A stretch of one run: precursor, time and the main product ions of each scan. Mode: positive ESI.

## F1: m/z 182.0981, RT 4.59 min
182.098:100 155.132:17 165.117:17 122.096:16 138.093:15 149.062:14 139.043:14 153.151:14 159.988:13 164.120:13 164.083:13 85.083:10 130.968:10 80.955:10

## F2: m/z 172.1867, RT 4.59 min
172.185:100 86.103:11 139.004:9 152.056:9 154.174:8 148.966:7 98.105:7 148.991:7 83.092:7 97.074:7 84.089:6 131.083:6 149.949:5 143.133:4

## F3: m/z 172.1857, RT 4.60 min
172.185:100 114.095:13 143.133:8 169.064:8 147.072:7 158.045:6 98.098:6 150.030:6 132.998:6 97.074:5 130.070:5 75.059:5 126.103:5 90.914:5

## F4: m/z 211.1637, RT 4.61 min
211.163:100 86.103:22 155.169:9 114.100:8 98.068:8 183.165:7 154.087:7 138.142:5 127.098:3 209.143:3 137.074:2 140.967:2 153.080:2 185.083:2

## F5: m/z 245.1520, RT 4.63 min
245.152:100 120.088:26 121.095:11 154.082:10 234.132:7 113.068:6 153.082:6 235.065:6 207.071:5 221.942:5 217.150:5 95.090:4 140.174:4 100.072:4

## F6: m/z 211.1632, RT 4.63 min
211.163:100 86.103:19 183.166:7 154.086:4 98.072:4 155.168:3 127.103:2 138.138:2 114.106:2 87.109:2 140.154:1 153.074:1 156.173:1 145.092:1

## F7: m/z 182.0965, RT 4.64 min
182.098:100 153.156:56 140.082:25 141.980:21 165.117:20 121.084:17 90.951:17 163.093:15 177.002:15 119.028:15 139.119:14 163.114:14 164.096:13 155.124:13

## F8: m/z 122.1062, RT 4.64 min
105.078:100 122.106:30 82.067:13 98.015:9 80.925:9

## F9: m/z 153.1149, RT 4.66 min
153.114:100 123.097:26 135.104:21 109.083:9 92.054:9 136.103:8 110.067:7 122.099:5

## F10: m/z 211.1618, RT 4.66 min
211.161:100 86.101:12 98.068:6 183.164:3 155.169:3 194.134:3 154.089:3 127.097:2 114.100:2 201.982:2 87.107:2 103.016:2 166.133:1 184.165:1

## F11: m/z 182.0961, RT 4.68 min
182.095:100 155.128:30 121.093:15 85.081:14 160.065:11 163.142:11 153.152:10 123.103:9 131.983:8 101.955:7 138.083:7 156.081:7 110.079:7 149.060:7

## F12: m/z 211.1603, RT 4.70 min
211.160:100 86.102:16 183.163:10 98.066:6 138.140:4 154.082:3 127.093:3 187.002:2 145.082:2 114.104:2 149.021:2 111.113:2 185.190:2 113.079:1

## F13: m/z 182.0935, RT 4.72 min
182.093:100 155.130:26 164.082:23 153.151:22 166.080:11 141.077:9 140.114:8 138.069:8 158.032:8 148.981:7 156.137:7 141.967:7 159.981:7 127.023:6

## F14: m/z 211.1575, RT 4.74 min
211.158:100 86.101:10 98.066:6 183.160:5 114.098:3 154.083:2 138.141:1 155.163:1 154.107:1 164.111:1 127.110:1 167.031:1 184.165:1 185.145:1

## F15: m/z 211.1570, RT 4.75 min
211.157:100 86.102:19 154.082:10 183.157:7 98.067:3 114.096:3 166.131:2 162.038:2 86.079:2 112.038:2 155.164:2 138.134:1 194.086:1 126.072:1

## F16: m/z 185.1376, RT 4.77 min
185.138:100 152.074:50 86.101:42 140.112:25 157.139:20 95.035:17 114.957:17 173.085:16 127.974:15 175.094:15 141.010:14 180.027:14 163.122:13 164.086:13

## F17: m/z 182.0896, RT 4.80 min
182.093:100 153.145:42 155.127:33 164.079:25 142.082:18 99.033:16 158.996:15 114.976:14 123.051:14 141.978:13 169.065:12 165.096:11 166.144:11 85.080:11

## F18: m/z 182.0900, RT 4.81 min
182.089:100 153.146:64 165.110:21 155.127:21 165.123:18 156.970:14 138.076:13 151.971:13 164.079:12 111.096:12 165.083:12 156.072:11 137.065:10 170.959:10

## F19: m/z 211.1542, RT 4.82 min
211.153:100 86.100:17 154.081:8 138.133:5 98.066:5 114.096:3 183.156:2 127.090:2 149.015:2 185.165:2 97.070:1 155.086:1 155.157:1 195.104:1

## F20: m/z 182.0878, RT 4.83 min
182.089:100 164.077:42 153.145:33 138.060:22 147.058:20 154.114:15 159.975:15 137.106:14 86.101:13 91.053:12 155.126:12 132.076:11 177.986:11 111.048:11

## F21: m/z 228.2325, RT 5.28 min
228.233:100 181.096:47 125.064:14 211.107:14 156.971:12 123.951:11 186.950:11 84.042:10 104.051:9 149.108:9 210.220:9 155.921:9 183.150:9 137.107:9

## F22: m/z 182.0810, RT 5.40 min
182.083:100 164.074:18 153.142:16 146.061:9 123.091:8 147.091:8 99.057:7 112.954:7 127.122:7 140.068:7 168.070:7 153.104:6 161.104:6 171.977:6

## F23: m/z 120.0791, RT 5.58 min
120.079:100 105.068:17 88.006:10 103.053:8 97.026:8 95.947:6 91.035:5

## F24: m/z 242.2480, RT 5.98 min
242.249:100 225.167:18 221.112:16 120.077:15 154.073:14 175.086:10 100.075:10 197.000:9 213.181:8 215.014:8 84.043:8 151.979:7

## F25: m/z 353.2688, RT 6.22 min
313.303:100 211.148:98 79.015:95 332.301:93 293.219:91 307.067:84 132.103:82 248.093:77 271.097:75 177.125:59 97.100:55 147.081:52 174.086:52 187.033:52

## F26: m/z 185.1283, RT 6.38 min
185.131:100 86.089:33 114.956:24 112.113:23 132.965:19 143.958:16 156.119:16 166.061:15 157.130:13 116.974:10 151.985:9 175.015:9 161.189:8 161.967:8

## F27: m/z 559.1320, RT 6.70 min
559.132:100 373.100:5 357.065:5 223.062:4 225.059:3 224.062:2 286.010:2 358.078:2 359.064:2 226.063:2 374.093:2 435.701:2 355.116:2 272.114:1

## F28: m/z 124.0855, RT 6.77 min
124.086:100 108.037:10 106.075:9 106.013:8 84.937:5

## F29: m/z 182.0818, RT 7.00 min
182.083:100 164.068:30 153.140:20 155.123:13 146.964:9 125.069:8 134.062:8 165.065:8 165.162:8 127.124:7 166.061:7 178.132:7 156.123:6 164.034:6

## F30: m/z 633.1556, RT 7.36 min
633.150:100 301.061:6 225.039:5 355.065:5 357.070:4 300.070:4 285.013:3 371.094:3 225.058:3 356.073:3 223.063:3 373.102:3 431.087:3 447.124:2

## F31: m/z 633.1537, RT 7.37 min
633.149:100 301.059:9 375.080:8 225.060:7 226.045:7 357.072:7 373.100:6 227.036:6 287.003:6 606.335:6 285.013:6 355.075:5 250.980:4 223.059:4

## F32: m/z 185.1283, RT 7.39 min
185.129:100 116.972:28 86.095:23 132.967:15 133.972:12 148.963:12 143.961:11 94.958:10 115.963:10 148.943:10 127.970:10 144.956:10 179.970:9 126.968:9

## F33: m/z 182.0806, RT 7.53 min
182.078:100 138.075:17 165.217:15 164.065:13 125.047:12 139.096:11 155.118:11 110.075:10 127.125:10 118.060:9 112.067:9 156.068:9 114.950:8 121.076:8

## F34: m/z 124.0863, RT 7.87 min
124.086:100 123.092:13 123.047:9 123.120:3

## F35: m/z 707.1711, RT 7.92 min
707.170:100 373.103:14 225.045:7 372.103:7 299.067:6 361.029:6 223.068:6 357.069:5 371.101:5 300.064:4 355.072:4 285.015:4 447.123:3 226.041:3

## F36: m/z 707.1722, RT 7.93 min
707.172:100 373.097:7 223.070:7 356.074:7 225.044:5 357.064:5 372.103:5 299.069:4 301.055:4 374.085:4 447.132:4 226.042:4 431.086:4 297.084:3

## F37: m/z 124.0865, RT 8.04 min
124.087:100 123.091:14 124.035:10 124.067:6 123.962:3

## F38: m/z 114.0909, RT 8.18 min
114.091:100 102.942:13

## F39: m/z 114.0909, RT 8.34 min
114.090:100 74.938:6 90.947:4

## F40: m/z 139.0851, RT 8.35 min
139.084:100 121.078:20 94.062:12 109.078:9 79.019:8 83.050:7 137.105:7

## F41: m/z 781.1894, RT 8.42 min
781.185:100 371.108:18 285.011:15 372.101:15 373.102:15 223.063:13 299.069:11 355.073:11 225.044:10 430.086:9 286.013:9 359.036:8 356.073:8 300.067:7

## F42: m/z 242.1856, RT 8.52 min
225.161:100 181.103:47 226.160:31 197.158:28 224.817:27 98.059:25 110.063:25 123.051:24 151.976:24 227.123:24 185.128:23 127.050:22 111.073:21 156.074:20

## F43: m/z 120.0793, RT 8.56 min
120.080:100 105.069:30 118.528:8 99.512:8 108.517:5

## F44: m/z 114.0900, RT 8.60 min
114.091:100 74.936:12 96.078:11 86.055:8 86.068:7 110.960:5

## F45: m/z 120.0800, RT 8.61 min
120.078:100 103.054:12 105.067:11 93.072:7 105.015:6 97.009:5 92.050:5

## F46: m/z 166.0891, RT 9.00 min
120.080:100 121.082:12 124.087:12 131.047:11 103.051:10 122.082:8 123.938:7 125.082:6 139.123:6 109.075:5 122.060:5 123.083:5 83.062:4 119.077:4

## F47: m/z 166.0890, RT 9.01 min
120.080:100 124.086:26 148.090:10 149.107:10 95.062:8 103.055:6 142.966:6 123.081:6 149.059:6 107.057:5 96.078:5 122.056:5 139.134:4 150.056:4

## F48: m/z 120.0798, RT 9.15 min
120.079:100 105.069:31 103.051:9 103.020:6

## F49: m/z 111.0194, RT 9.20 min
106.014:100 88.005:61 97.012:59 83.996:12 90.001:12 98.005:11 107.009:10 82.935:7

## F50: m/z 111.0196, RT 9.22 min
97.009:100 106.014:49 88.003:24 98.000:22 98.016:17 107.006:16 78.990:13

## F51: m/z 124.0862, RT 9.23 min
124.086:100 83.063:4

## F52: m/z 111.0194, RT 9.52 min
97.009:100 106.013:42 88.005:23 107.011:12 79.009:11 89.002:8 98.017:5

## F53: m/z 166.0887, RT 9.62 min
120.081:100 124.087:50 121.082:13 103.049:12 139.122:12 124.112:10 122.081:8 124.045:8 119.074:6 125.089:5 132.050:5

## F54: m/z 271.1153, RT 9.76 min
271.115:100 105.070:15 115.085:12 269.153:11 211.145:10 269.137:8 231.121:6 81.069:5

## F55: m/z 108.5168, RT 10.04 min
97.010:100 106.015:70 87.004:39 98.010:39 88.005:27 96.010:17 107.010:16 100.021:12 104.015:9 79.995:7 103.951:6 99.011:5 82.011:5

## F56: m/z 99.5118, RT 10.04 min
97.009:100 88.004:37 98.007:23 89.002:12 78.998:4 74.935:4

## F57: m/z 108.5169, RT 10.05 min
87.004:100 96.008:85 97.009:26 98.012:22 106.015:17 88.003:15 105.013:11 77.998:11 95.009:5 93.954:4 99.945:3 95.031:3 96.082:3 89.001:3

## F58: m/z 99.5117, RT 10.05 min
97.009:100 88.004:36 98.006:26 96.008:13 89.003:7 87.002:7 74.937:3 79.014:3 93.001:2 78.998:2

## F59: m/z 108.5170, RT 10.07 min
96.009:100 87.003:96 77.997:10 98.012:8 105.014:7 86.004:7 97.009:5 95.011:5 88.003:4 99.014:3 90.946:2

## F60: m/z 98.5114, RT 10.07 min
87.003:100 96.009:66 97.008:31 88.004:21 90.949:7 78.000:5 86.963:3 96.070:3 95.011:3 91.019:3 86.004:2 79.018:2 84.996:2

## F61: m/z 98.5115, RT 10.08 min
87.003:100 96.008:91 97.009:12 86.005:6 88.003:4 90.946:4 78.000:4

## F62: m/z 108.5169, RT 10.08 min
87.003:100 96.009:66 77.997:9 105.014:7 86.006:5 95.011:5 90.947:3 99.947:2 82.996:2 97.010:2

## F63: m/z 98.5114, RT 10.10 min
87.003:100 96.009:85 77.998:7 90.947:7 97.010:6 86.005:4 95.012:2

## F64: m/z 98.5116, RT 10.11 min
87.004:100 96.009:91 77.998:10 95.011:7 90.948:6 97.009:4 88.005:2 86.005:2

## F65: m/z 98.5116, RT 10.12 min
87.003:100 96.009:93 77.998:4 97.008:4 90.947:4 95.010:3 88.004:3 86.006:2

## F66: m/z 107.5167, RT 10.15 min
86.006:100 95.011:46 96.008:29 104.017:18 87.005:17 93.018:14 105.014:14 98.015:11 98.950:9 89.960:8 77.999:7 91.002:6 88.932:5 93.950:5

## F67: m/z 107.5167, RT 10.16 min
86.007:100 95.011:93 96.010:52 87.003:30 98.014:29 93.021:24 88.931:20 104.013:13 97.953:12 105.012:11 102.947:8 76.999:8

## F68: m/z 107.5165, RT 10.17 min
95.011:100 86.006:60 96.009:35 87.004:29 104.015:8 88.941:7 93.023:7 76.998:6 92.001:6 97.955:6 90.944:4

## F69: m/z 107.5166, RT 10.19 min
86.005:100 95.010:45 87.001:17 84.013:14 93.017:12 89.948:7 104.017:6 96.012:4 98.949:3

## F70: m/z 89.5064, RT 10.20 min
87.003:100 77.997:4 86.006:3

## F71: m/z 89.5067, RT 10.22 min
87.003:100 77.998:8 86.004:2

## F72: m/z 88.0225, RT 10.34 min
86.007:100 76.330:44

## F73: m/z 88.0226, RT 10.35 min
86.508:100 86.007:75

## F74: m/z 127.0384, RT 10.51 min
127.035:100 84.958:32 109.025:23 102.969:16 81.032:9 108.043:7

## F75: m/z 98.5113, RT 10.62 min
87.004:100 96.009:77 90.947:11 93.003:10 88.002:9 84.959:6

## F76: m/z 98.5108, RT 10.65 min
96.008:100 87.003:78 88.022:15 95.029:12 96.125:5

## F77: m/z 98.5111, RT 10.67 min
87.002:100 96.009:86 98.509:19 87.502:14 96.511:11 92.168:10 76.514:10

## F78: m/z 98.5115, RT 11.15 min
87.003:100 96.009:74 90.947:20

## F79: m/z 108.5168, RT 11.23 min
96.008:100 87.005:98 95.012:20 90.114:18 96.104:15

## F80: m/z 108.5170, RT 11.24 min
87.003:100 96.009:56 86.005:25 87.036:24

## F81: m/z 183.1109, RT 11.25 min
183.113:100 159.968:38 141.957:33 155.117:31 165.098:28 164.069:20 177.982:20 113.961:19 86.093:18 131.972:14 165.071:12 123.083:10 177.011:10 172.029:9

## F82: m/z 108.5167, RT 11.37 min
96.009:100 87.003:94 99.948:14 82.068:12 77.999:10 86.005:10 104.988:9 90.946:8 91.052:7

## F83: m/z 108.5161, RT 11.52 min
87.004:100 96.009:86 105.012:22 95.011:15 78.001:12 99.945:7 86.007:7 93.894:3

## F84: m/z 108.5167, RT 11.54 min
87.004:100 96.007:72 86.007:40 77.997:20 105.012:19 82.062:12 90.946:11

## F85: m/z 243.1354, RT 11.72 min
243.136:100 120.079:22 130.091:19 182.067:15 85.042:14 129.100:13 155.067:12 152.143:11 229.061:11 134.962:9 217.128:9 153.064:8 163.131:6 225.126:6

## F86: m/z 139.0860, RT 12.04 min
139.084:100 121.075:43 115.967:15 112.084:13 115.013:9 116.972:5

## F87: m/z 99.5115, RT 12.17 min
97.010:100 96.006:42 87.002:27 97.027:16 74.936:14 79.000:10

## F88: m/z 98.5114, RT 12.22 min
87.003:100 96.008:83 86.009:12 74.950:8

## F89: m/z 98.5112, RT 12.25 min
96.009:100 87.004:82 97.009:33 77.998:25 77.003:11 88.021:11

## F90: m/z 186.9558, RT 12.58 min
181.952:100 146.961:47 152.060:38 153.963:31 163.938:31 84.958:30 173.075:26 176.061:25 175.080:24 86.095:22 115.045:21 123.940:21 161.070:20 185.086:20

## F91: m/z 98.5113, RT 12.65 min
87.004:100 96.009:65 87.041:12

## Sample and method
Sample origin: Escherichia coli
MS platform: maXis 4G
Study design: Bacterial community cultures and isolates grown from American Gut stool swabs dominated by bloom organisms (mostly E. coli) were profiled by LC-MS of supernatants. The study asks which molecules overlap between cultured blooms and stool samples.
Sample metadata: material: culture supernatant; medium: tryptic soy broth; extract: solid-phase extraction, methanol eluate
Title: AMG Bloom Attack
Accession: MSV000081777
